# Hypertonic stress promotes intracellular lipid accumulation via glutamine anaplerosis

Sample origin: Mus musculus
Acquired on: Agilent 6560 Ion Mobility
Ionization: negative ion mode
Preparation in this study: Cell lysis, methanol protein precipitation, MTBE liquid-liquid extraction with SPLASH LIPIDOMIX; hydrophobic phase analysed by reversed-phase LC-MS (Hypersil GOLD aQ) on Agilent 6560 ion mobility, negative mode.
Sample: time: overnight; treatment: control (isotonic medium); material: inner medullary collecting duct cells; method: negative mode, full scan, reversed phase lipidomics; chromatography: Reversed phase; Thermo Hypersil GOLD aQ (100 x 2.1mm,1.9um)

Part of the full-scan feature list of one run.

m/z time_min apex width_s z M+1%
266.089 1.10 1.2e5 7 - -
251.078 1.10 1.1e5 6 1 13
243.062 1.10 1.1e5 7 1 13
282.084 1.10 8.6e4 7 1 13
150.042 1.10 4.3e4 7 - -
135.031 1.10 3.9e4 7 - -
241.083 1.12 2.7e5 8 1 15
267.077 1.12 9.2e4 8 1 15
180.066 1.14 4.0e4 8 1 12
164.071 1.15 7.7e4 7 1 14
203.082 1.15 4.9e4 8 1 20
383.090 1.15 2.5e4 4 1 25
242.176 1.27 1.3e5 7 1 15
353.233 1.32 2.9e4 10 1 26
248.972 1.40 8.7e4 47 - -
374.244 1.40 3.2e4 9 1 34
333.207 1.42 2.7e4 8 1 23
329.046 1.49 4.6e4 7 1 18
309.170 1.49 2.5e4 8 1 28
293.176 1.50 4.5e5 8 1 19
236.105 1.50 2.6e5 8 1 15
221.154 1.50 1.3e5 7 1 16
265.147 3.34 3.2e4 19 - -
297.153 3.36 4.2e4 19 - -
522.328 3.68 2.4e4 13 - -
311.169 3.77 2.2e5 14 1 20
498.262 3.79 5.6e4 17 1 32
504.317 3.79 2.6e4 12 1 28
319.227 3.82 4.5e4 17 1 20
772.503 3.84 5.2e4 10 1 46
780.562 3.91 2.8e4 12 1 50
112.985 3.92 2.4e5 20 1 3
506.336 3.94 2.5e7 17 1 46
460.328 3.94 2.0e6 14 1 26
921.663 3.94 3.3e5 11 1 56
523.323 3.94 1.7e5 14 1 30
496.304 3.94 8.4e4 16 1 30
967.667 3.94 6.6e4 11 1 59
574.320 3.94 6.3e4 19 1 32
619.289 3.97 3.2e4 17 1 35
512.299 3.99 8.3e4 12 1 30
973.633 3.99 2.8e4 10 1 57
999.649 4.07 3.7e4 16 1 65
474.263 4.12 3.4e4 18 1 36
786.519 4.12 2.8e4 12 1 51
588.330 4.14 1.1e5 19 1 33
612.330 4.14 6.7e4 13 1 34
325.184 4.17 2.4e5 15 1 20
293.179 4.21 4.5e4 9 1 19
538.315 4.24 3.8e5 19 1 30
450.262 4.24 1.4e5 24 1 24
524.278 4.26 3.9e5 18 1 31
478.294 4.26 6.3e4 17 1 30
135.031 4.26 4.2e4 21 - -
614.346 4.29 4.1e4 22 1 39
500.279 4.39 8.1e5 19 1 27
520.348 4.41 2.7e4 12 1 30
498.319 4.42 2.7e4 11 1 33
564.330 4.47 8.0e4 22 1 35
526.295 4.55 1.9e5 21 1 30
621.304 4.55 5.7e4 14 1 36
476.278 4.57 5.7e4 21 1 27
524.335 4.59 2.8e4 14 1 35
339.200 4.67 1.7e5 14 1 21
483.272 4.69 2.9e4 10 1 25
597.304 4.74 5.6e4 13 1 30
590.346 4.80 7.4e4 11 1 32
522.283 4.84 4.6e4 24 1 28
509.288 4.89 7.6e4 12 1 27
616.361 4.90 3.2e4 11 1 36
534.364 4.94 1.5e5 11 1 31
502.293 4.97 1.7e5 22 1 30
1061.677 4.99 4.4e4 8 1 62
540.331 5.00 2.7e6 10 1 26
480.309 5.00 3.4e5 11 1 29
1035.662 5.00 8.3e4 8 1 53
473.282 5.07 1.6e5 9 1 32
528.309 5.07 1.4e5 22 1 32
489.277 5.10 8.0e4 10 1 33
1068.721 5.10 3.3e4 8 1 55
594.341 5.12 2.9e4 11 1 35
452.278 5.14 4.0e5 11 1 26
980.668 5.15 2.7e4 8 1 61
573.390 5.17 3.0e6 10 1 27
513.369 5.17 2.7e5 10 1 29
572.383 5.17 1.7e5 11 - -
1101.780 5.17 8.1e4 8 1 60
1094.736 5.19 9.9e4 8 1 61
566.346 5.20 1.8e6 11 1 29
506.326 5.20 2.3e5 12 1 27
1087.692 5.20 3.4e4 8 1 66
1006.684 5.27 3.3e4 17 - -
485.338 5.32 7.4e5 10 1 25
484.331 5.32 4.8e4 10 - -
478.294 5.35 1.1e6 11 1 26
578.354 5.38 5.7e4 9 1 32
301.217 5.40 6.4e4 8 1 25
592.361 5.45 5.9e4 21 1 39
417.285 5.45 2.3e4 10 1 28
524.336 5.47 2.2e5 10 1 29
